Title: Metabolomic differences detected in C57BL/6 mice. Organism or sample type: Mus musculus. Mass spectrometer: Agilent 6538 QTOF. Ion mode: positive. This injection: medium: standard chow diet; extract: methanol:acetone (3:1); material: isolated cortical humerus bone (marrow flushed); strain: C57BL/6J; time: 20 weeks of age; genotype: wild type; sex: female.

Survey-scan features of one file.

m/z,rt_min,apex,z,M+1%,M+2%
297.926,4.11,1.8e3,-,-,-
432.889,4.11,1.5e3,-,-,-
965.773,4.11,1.4e3,-,-,-
843.802,4.11,1.4e3,-,-,-
981.749,4.11,1.3e3,-,-,-
1215.691,4.11,1.2e3,-,-,-
400.939,4.14,8.2e3,-,-,-
390.912,4.14,6.2e3,-,-,-
311.898,4.14,5.6e3,-,-,-
164.139,4.14,5.1e3,-,-,-
334.949,4.14,4.6e3,-,-,-
468.928,4.14,3.7e3,-,-,-
406.881,4.14,3.7e3,-,-,-
725.349,4.14,3.6e3,-,-,-
458.898,4.14,3.5e3,-,-,-
537.906,4.14,3.5e3,-,-,-
677.361,4.14,3.4e3,2,80,-
669.375,4.14,3.2e3,2,65,-
688.403,4.14,2.6e3,-,-,-
819.387,4.14,2.5e3,-,-,-
673.881,4.14,2.4e3,-,-,-
313.898,4.14,2.4e3,-,-,-
547.930,4.14,2.3e3,-,-,-
116.106,4.14,2.3e3,-,-,-
484.899,4.14,2.2e3,-,-,-
680.914,4.14,2.1e3,-,-,-
402.934,4.14,2.0e3,-,-,-
113.050,4.14,1.9e3,-,-,-
1257.714,4.14,1.7e3,-,-,-
874.766,4.14,1.3e3,-,-,-
979.775,4.14,1.3e3,-,-,-
973.707,4.14,1.2e3,-,-,-
652.406,4.16,7.3e3,-,-,-
384.967,4.16,7.2e3,-,-,-
741.322,4.16,3.6e3,-,-,-
237.971,4.16,3.5e3,-,-,-
413.063,4.16,2.8e3,-,-,-
583.847,4.16,2.3e3,-,-,-
178.154,4.16,2.1e3,-,-,-
536.914,4.16,1.9e3,-,-,-
447.879,4.16,1.9e3,-,-,-
408.882,4.16,1.8e3,-,-,-
825.831,4.16,1.7e3,-,-,-
542.854,4.16,1.6e3,-,-,-
563.903,4.16,1.5e3,-,-,-
968.746,4.16,1.3e3,-,-,-
926.778,4.16,1.2e3,-,-,-
601.824,4.16,1.2e3,-,-,-
295.930,4.18,3.6e3,-,-,-
202.932,4.18,2.3e3,-,-,-
967.767,4.18,1.8e3,-,-,-
243.915,4.18,1.7e3,-,-,-
296.289,4.18,1.4e3,-,-,-
909.799,4.18,1.4e3,-,-,-
499.886,4.18,1.3e3,-,-,-
893.820,4.18,1.3e3,-,-,-
840.814,4.18,1.3e3,-,-,-
916.753,4.18,1.2e3,-,-,-
778.788,4.18,1.2e3,-,-,-
856.790,4.18,1.2e3,-,-,-
253.945,4.21,4.0e3,-,-,-
887.751,4.21,1.6e3,-,-,-
709.791,4.21,1.6e3,-,-,-
343.848,4.21,1.4e3,-,-,-
866.820,4.21,1.4e3,-,-,-
268.257,4.21,1.3e3,-,-,-
1103.723,4.21,1.2e3,-,-,-
713.326,4.23,4.5e3,-,-,-
111.091,4.23,3.5e3,-,-,-
525.891,4.23,3.0e3,-,-,-
463.851,4.23,2.2e3,-,-,-
166.133,4.23,2.0e3,-,-,-
629.889,4.23,1.9e3,-,-,-
441.930,4.23,1.9e3,-,-,-
339.900,4.23,1.9e3,-,-,-
882.792,4.23,1.6e3,-,-,-
914.759,4.23,1.4e3,-,-,-
881.803,4.23,1.2e3,-,-,-
106.948,4.25,5.1e3,-,-,-
627.901,4.25,4.1e3,2,74,-
637.875,4.25,3.0e3,-,-,-
452.831,4.25,2.7e3,-,-,-
378.897,4.25,2.4e3,-,-,-
323.928,4.25,2.1e3,-,-,-
1253.738,4.25,2.0e3,1,82,-
680.851,4.25,1.8e3,-,-,-
217.097,4.25,1.6e3,-,-,-
904.724,4.25,1.6e3,-,-,-
956.746,4.25,1.6e3,-,-,-
803.793,4.25,1.5e3,-,-,-
533.832,4.25,1.5e3,-,-,-
955.735,4.25,1.3e3,-,-,-
946.710,4.25,1.2e3,-,-,-
1187.700,4.25,1.2e3,-,-,-
855.803,4.25,1.2e3,-,-,-
635.891,4.27,8.5e3,2,54,-
647.856,4.27,8.1e3,-,-,-
630.885,4.27,7.4e3,2,43,-
649.903,4.27,5.5e3,2,71,-
135.102,4.27,5.3e3,-,-,-
190.908,4.27,4.4e3,-,-,-
394.869,4.27,3.5e3,-,-,-
283.049,4.27,2.7e3,-,-,-
531.833,4.27,2.4e3,-,-,-
446.879,4.27,2.3e3,-,-,-
716.441,4.27,2.1e3,2,134,-
326.883,4.27,1.8e3,-,-,-
740.744,4.27,1.8e3,-,-,-
897.777,4.27,1.5e3,-,-,-
520.815,4.27,1.3e3,-,-,-
274.870,4.30,5.4e3,-,-,-
541.866,4.30,3.7e3,-,-,-
724.431,4.30,3.6e3,2,89,-
462.855,4.30,3.4e3,-,-,-
168.156,4.30,3.0e3,-,-,-
171.182,4.30,2.8e3,-,-,-
457.900,4.30,2.4e3,-,-,-
149.115,4.30,1.9e3,-,-,-
871.775,4.30,1.7e3,-,-,-
735.792,4.30,1.6e3,-,-,-
436.856,4.30,1.6e3,-,-,-
977.783,4.30,1.6e3,-,-,-
593.873,4.30,1.5e3,-,-,-
708.800,4.30,1.4e3,-,-,-
900.770,4.30,1.4e3,-,-,-
745.826,4.30,1.3e3,-,-,-
1034.746,4.30,1.2e3,-,-,-
1013.703,4.30,1.1e3,-,-,-
124.920,4.32,4.0e3,-,-,-
478.830,4.32,2.7e3,-,-,-
489.852,4.32,2.6e3,-,-,-
557.841,4.32,2.5e3,-,-,-
260.892,4.32,2.1e3,-,-,-
667.819,4.32,2.0e3,-,-,-
625.828,4.32,2.0e3,-,-,-
410.840,4.32,1.9e3,-,-,-
421.867,4.32,1.8e3,-,-,-
913.753,4.32,1.7e3,-,-,-
563.911,4.32,1.7e3,-,-,-
719.824,4.32,1.6e3,-,-,-
609.854,4.32,1.6e3,-,-,-
693.816,4.32,1.5e3,-,-,-
702.924,4.32,1.4e3,-,-,-
845.763,4.32,1.4e3,-,-,-
861.748,4.32,1.3e3,-,-,-
1050.726,4.32,1.2e3,-,-,-
1062.745,4.32,1.1e3,-,-,-
353.877,4.34,4.2e3,-,-,-
699.884,4.34,3.7e3,-,-,-
389.916,4.34,3.3e3,-,-,-
405.892,4.34,3.3e3,-,-,-
116.106,4.34,3.2e3,-,-,-
285.894,4.34,2.9e3,-,-,-
710.412,4.34,2.9e3,2,117,-
144.137,4.34,2.9e3,-,-,-
620.870,4.34,2.4e3,-,-,-
204.118,4.34,2.4e3,-,-,-
368.871,4.34,2.1e3,-,-,-
333.950,4.34,2.0e3,-,-,-
841.811,4.34,1.8e3,-,-,-
144.982,4.34,1.7e3,-,-,-
546.815,4.34,1.6e3,-,-,-
271.915,4.34,1.2e3,-,-,-
925.781,4.34,1.1e3,-,-,-
169.168,4.36,6.4e3,-,-,-
160.132,4.36,5.7e3,-,-,-
364.901,4.36,4.0e3,-,-,-
269.917,4.36,3.9e3,-,-,-
416.910,4.36,3.8e3,-,-,-
673.908,4.36,2.5e3,-,-,-
699.378,4.36,2.4e3,-,-,-
863.416,4.36,2.1e3,-,-,-
724.459,4.39,7.2e3,1,39,-
370.175,4.39,5.7e3,2,40,-
160.127,4.39,5.1e3,-,-,-
626.942,4.39,3.4e3,-,-,-
312.033,4.39,3.1e3,-,-,-
659.889,4.39,3.0e3,-,-,-
547.930,4.39,2.0e3,-,-,-
692.863,4.39,1.8e3,-,-,-
662.366,4.41,8.7e3,2,67,-
696.429,4.41,7.9e3,-,-,-
141.134,4.41,7.0e3,-,-,-
362.685,4.41,6.0e3,-,-,-
406.993,4.41,5.8e3,-,-,-
328.009,4.41,5.3e3,-,-,-
184.089,4.41,4.6e3,-,-,-
343.958,4.41,4.0e3,-,-,-
391.016,4.41,3.7e3,-,-,-
785.344,4.41,2.8e3,-,-,-
275.973,4.41,2.5e3,-,-,-
227.158,4.41,1.6e3,-,-,-
413.070,4.43,5.7e3,-,-,-
397.098,4.43,5.0e3,-,-,-
194.010,4.43,4.9e3,-,-,-
486.003,4.43,4.6e3,-,-,-
115.048,4.43,4.1e3,-,-,-
470.028,4.43,4.0e3,-,-,-
658.906,4.43,4.0e3,-,-,-
432.115,4.43,3.3e3,-,-,-
